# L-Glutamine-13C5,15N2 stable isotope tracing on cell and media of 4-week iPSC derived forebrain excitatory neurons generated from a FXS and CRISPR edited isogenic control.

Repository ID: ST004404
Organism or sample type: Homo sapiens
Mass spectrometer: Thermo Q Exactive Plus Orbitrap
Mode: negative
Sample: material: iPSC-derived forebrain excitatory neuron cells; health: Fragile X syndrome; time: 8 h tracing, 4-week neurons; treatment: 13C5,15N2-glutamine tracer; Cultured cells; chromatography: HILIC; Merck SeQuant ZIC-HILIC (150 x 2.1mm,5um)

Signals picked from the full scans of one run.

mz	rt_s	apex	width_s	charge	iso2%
93.008	305	7.6e5	10	-	-
173.082	305	7.5e5	26	-	-
149.046	305	7.4e5	28	-	-
160.051	305	6.9e5	7	-	-
173.046	305	6.7e5	26	-	-
146.035	305	6.5e5	9	-	-
202.073	305	6.4e5	26	-	-
213.089	305	5.9e5	9	-	-
164.046	305	5.6e5	9	-	-
119.024	305	5.4e5	9	-	-
116.024	305	5.3e5	10	-	-
190.073	305	5.3e5	26	-	-
185.083	305	5.3e5	7	-	-
158.046	305	5.2e5	9	-	-
134.046	306	2.0e6	17	-	-
110.035	306	9.0e5	21	-	-
90.026	306	7.7e5	14	-	-
106.040	308	1.2e7	24	-	-
80.964	308	6.2e5	26	-	-
114.055	309	1.5e6	73	1	-
89.023	311	2.1e7	9	-	-
251.071	311	1.9e6	14	-	-
101.023	311	1.9e6	23	-	-
281.027	311	6.2e5	11	1	10
106.040	314	1.2e7	6	-	-
130.040	314	1.2e6	7	-	-
355.136	315	5.8e5	8	1	3
107.035	316	9.2e6	10	1	-
109.039	316	5.4e6	26	-	-
83.024	316	5.2e6	23	1	-
145.051	316	4.5e6	28	1	-
91.029	316	3.4e6	31	-	-
92.024	316	2.1e6	20	-	-
82.028	316	2.1e6	26	-	-
136.051	316	1.8e6	28	-	-
121.051	316	1.7e6	11	-	-
122.035	316	1.6e6	21	-	-
81.044	316	1.5e6	30	-	-
82.040	316	1.3e6	23	-	-
107.024	316	1.3e6	16	-	-
124.050	316	1.3e6	27	-	-
121.040	316	9.6e5	28	-	-
108.019	316	9.5e5	13	-	-
95.024	316	8.6e5	34	-	-
86.023	316	8.5e5	28	-	-
99.019	316	8.3e5	33	-	-
138.066	316	7.3e5	31	-	-
111.055	316	6.9e5	33	-	-
125.035	316	6.6e5	27	-	-
219.077	316	6.6e5	13	-	-
108.055	316	6.4e5	28	-	-
137.035	316	6.2e5	26	-	-
114.018	316	6.1e5	17	-	-
111.019	316	5.9e5	20	-	-
117.020	316	5.4e5	7	-	-
97.039	316	5.3e5	33	-	-
130.086	318	6.9e7	16	1	-
131.083	318	5.9e5	11	-	-
310.097	318	9.3e5	10	-	-
75.007	319	5.9e5	43	-	-
530.240	320	7.7e5	9	1	-
107.035	322	5.0e6	4	-	-
548.196	322	2.1e6	10	1	7
79.955	322	7.6e5	4	-	-
122.975	323	1.2e6	7	-	-
114.055	325	1.3e6	6	-	-
128.034	325	8.5e5	7	-	-
259.074	326	1.1e6	27	1	-
236.974	326	8.9e5	6	-	-
101.023	328	1.9e6	14	-	-
79.955	329	5.2e6	7	-	-
80.964	329	6.5e5	11	-	-
107.035	331	7.3e6	6	-	-
91.029	331	2.5e6	7	-	-
235.076	331	2.1e6	16	-	-
130.040	331	1.7e6	6	-	-
122.035	331	1.4e6	6	-	-
148.051	331	1.4e6	7	-	-
237.123	332	8.5e5	14	-	-
134.048	333	1.5e7	15	-	-
713.290	333	9.7e5	13	1	-
93.970	333	5.8e5	8	-	-
237.091	334	1.0e9	15	1	4
475.191	334	1.1e8	13	1	8
130.086	335	5.9e7	11	-	-
128.034	335	1.8e6	14	-	-
122.975	335	1.6e6	6	-	-
299.092	335	5.3e5	17	-	-
237.104	336	5.7e6	15	-	-
237.101	336	4.6e6	14	-	-
94.979	336	4.5e6	15	-	-
116.070	336	2.5e6	7	-	-
237.111	336	1.5e6	15	-	-
237.068	338	1.6e6	7	-	-
82.028	338	8.0e5	6	-	-
80.964	338	5.8e5	8	-	-
131.090	339	4.1e6	15	1	-
91.029	339	2.1e6	7	1	-
130.040	339	1.6e6	7	-	-
118.040	339	1.6e6	6	-	-
236.972	339	1.5e6	7	-	-
134.035	339	1.3e6	7	-	-
136.050	339	1.2e6	10	-	-
237.053	339	1.1e6	6	-	-
76.969	339	9.7e5	54	-	-
237.212	339	6.5e5	4	-	-
603.235	341	5.4e5	20	-	-
130.086	342	6.3e7	13	-	-
101.023	342	2.0e6	6	-	-
148.043	343	5.1e6	13	1	-
132.056	343	3.7e6	67	-	-
517.227	343	2.6e6	14	-	-
188.092	343	2.1e6	14	1	-
121.051	343	1.4e6	69	-	-
144.056	343	7.2e5	40	-	-
106.040	345	1.5e7	14	-	-
109.039	345	3.6e6	67	1	-
83.024	345	3.3e6	33	-	-
148.051	345	1.6e6	67	-	-
92.024	345	1.3e6	39	-	-
82.028	345	1.3e6	63	-	-
159.067	345	1.2e6	51	1	-
123.055	345	9.5e5	67	-	-
82.040	345	8.8e5	62	-	-
107.024	345	7.6e5	39	-	-
138.066	345	5.3e5	33	-	-
516.224	345	1.2e7	14	-	-
116.071	346	5.2e6	14	1	-
186.078	346	9.3e5	67	1	-
81.044	346	9.2e5	78	-	-
189.077	346	7.2e5	67	-	-
108.019	346	6.2e5	33	-	-
93.008	346	5.8e5	36	-	-
111.055	346	5.3e5	43	-	-
278.125	346	3.3e6	13	1	-
203.082	347	6.3e6	13	1	-
265.050	347	2.1e6	11	1	5
150.043	347	1.2e6	11	-	-
132.032	347	7.0e5	10	-	-
565.243	347	5.8e5	7	1	-
176.002	350	3.3e6	13	1	4
497.173	350	1.8e6	44	1	8
98.023	350	1.3e6	16	-	-
352.065	352	9.0e5	13	1	10
106.040	356	1.1e7	4	-	-
411.057	356	8.9e5	16	1	9
137.035	357	8.9e5	17	-	-
163.062	359	1.1e6	67	-	-
267.066	359	9.4e5	13	1	-
198.078	359	6.3e5	40	-	-
130.040	360	1.3e6	44	1	-
107.035	362	6.2e6	46	1	-
145.051	362	3.2e6	39	-	-
131.035	362	2.0e6	39	-	-
161.008	362	1.6e6	12	1	-
171.067	362	1.5e6	51	-	-
157.051	362	1.5e6	40	-	-
134.035	362	1.4e6	33	1	5
105.045	362	1.4e6	67	-	-
122.035	362	1.4e6	39	1	-
99.007	362	1.3e6	13	-	-
90.008	362	9.0e5	33	-	-
175.062	362	8.3e5	67	-	-
110.035	362	7.0e5	62	-	-
172.062	362	5.8e5	51	-	-
146.071	362	5.5e5	69	-	-
187.062	362	5.1e5	66	1	-
161.045	365	1.4e6	6	-	-
71.012	365	5.1e5	13	-	-
475.191	365	1.2e6	3	1	-
94.979	366	5.9e6	36	-	-
166.053	366	8.6e5	26	-	-
129.018	375	1.9e6	14	1	-
191.019	375	1.7e6	12	1	-
166.053	380	9.7e5	36	-	-
94.979	382	6.6e6	36	-	-
76.969	382	1.0e6	63	-	-
116.070	383	4.7e7	14	1	-
106.040	383	1.1e7	22	-	-
154.946	383	6.9e5	33	-	-
172.957	385	2.0e6	33	-	-
237.124	386	6.2e5	57	-	-
237.091	392	1.4e7	3	1	5
114.055	398	5.6e6	19	1	-
105.018	398	2.4e6	14	1	-
80.964	398	7.1e5	63	-	-
545.177	399	6.8e5	11	1	-
580.219	399	6.1e5	11	1	5
106.040	400	1.1e7	10	-	-
91.029	400	1.8e6	30	-	-
342.120	401	8.7e6	11	-	-
405.116	402	5.3e5	13	1	-
180.066	403	5.2e7	13	1	-
122.975	403	4.7e6	69	-	-
252.088	403	3.0e6	11	-	-
140.985	403	1.9e6	55	-	-
343.123	403	1.5e6	11	1	1
196.061	403	1.5e6	11	1	-
220.101	403	1.4e6	17	-	-
163.039	403	6.5e5	14	-	-
